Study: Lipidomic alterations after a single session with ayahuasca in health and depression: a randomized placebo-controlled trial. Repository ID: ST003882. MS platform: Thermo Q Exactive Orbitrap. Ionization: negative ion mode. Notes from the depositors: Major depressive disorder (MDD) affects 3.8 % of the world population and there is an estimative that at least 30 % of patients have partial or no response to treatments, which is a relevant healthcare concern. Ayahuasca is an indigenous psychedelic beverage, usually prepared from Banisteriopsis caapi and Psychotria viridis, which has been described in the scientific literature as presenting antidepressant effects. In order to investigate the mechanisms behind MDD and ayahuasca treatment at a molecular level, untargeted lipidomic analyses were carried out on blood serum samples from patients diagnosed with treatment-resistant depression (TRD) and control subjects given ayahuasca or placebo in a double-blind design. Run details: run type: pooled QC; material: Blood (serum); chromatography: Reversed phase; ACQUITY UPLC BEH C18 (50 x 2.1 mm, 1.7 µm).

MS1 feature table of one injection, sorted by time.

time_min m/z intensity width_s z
6.88 457.998 9.8e4 60 -
6.88 508.813 9.8e4 15 -
6.88 142.012 9.6e4 49 -
6.88 147.013 8.9e4 114 -
6.88 197.020 8.1e4 7 -
6.90 255.960 8.0e4 12 -
6.90 391.306 7.9e4 15 -
6.90 116.080 7.8e4 20 -
6.90 461.240 7.6e4 8 -
6.91 140.974 1.2e5 4 -
6.91 522.239 8.8e4 6 -
6.91 334.993 7.7e4 15 -
6.92 229.045 7.9e4 25 -
6.93 147.963 2.2e5 116 -
6.93 141.012 1.9e5 7 -
6.93 227.129 1.4e5 41 -
6.93 216.920 1.2e5 4 -
6.93 434.932 1.1e5 44 -
6.93 197.118 7.6e4 7 -
6.95 407.282 7.7e4 6 -
6.96 155.108 1.0e5 74 -
6.96 209.004 1.0e5 34 -
6.96 169.017 8.1e4 10 -
6.96 183.005 8.0e4 32 -
6.97 343.176 7.6e4 23 -
6.98 141.011 2.7e5 12 -
6.98 140.972 1.4e5 57 -
6.98 508.356 8.2e4 7 -
6.99 146.960 1.6e5 39 -
7.01 217.108 1.1e5 27 -
7.01 416.976 7.7e4 8 -
7.02 480.309 1.2e5 9 -
7.02 217.018 1.1e5 5 -
7.02 375.202 8.6e4 8 -
7.02 375.166 7.9e4 8 -
7.03 217.014 2.9e5 41 -
7.03 129.019 9.1e4 13 -
7.03 451.875 7.7e4 20 -
7.04 219.999 9.6e4 78 -
7.04 237.950 9.5e4 29 -
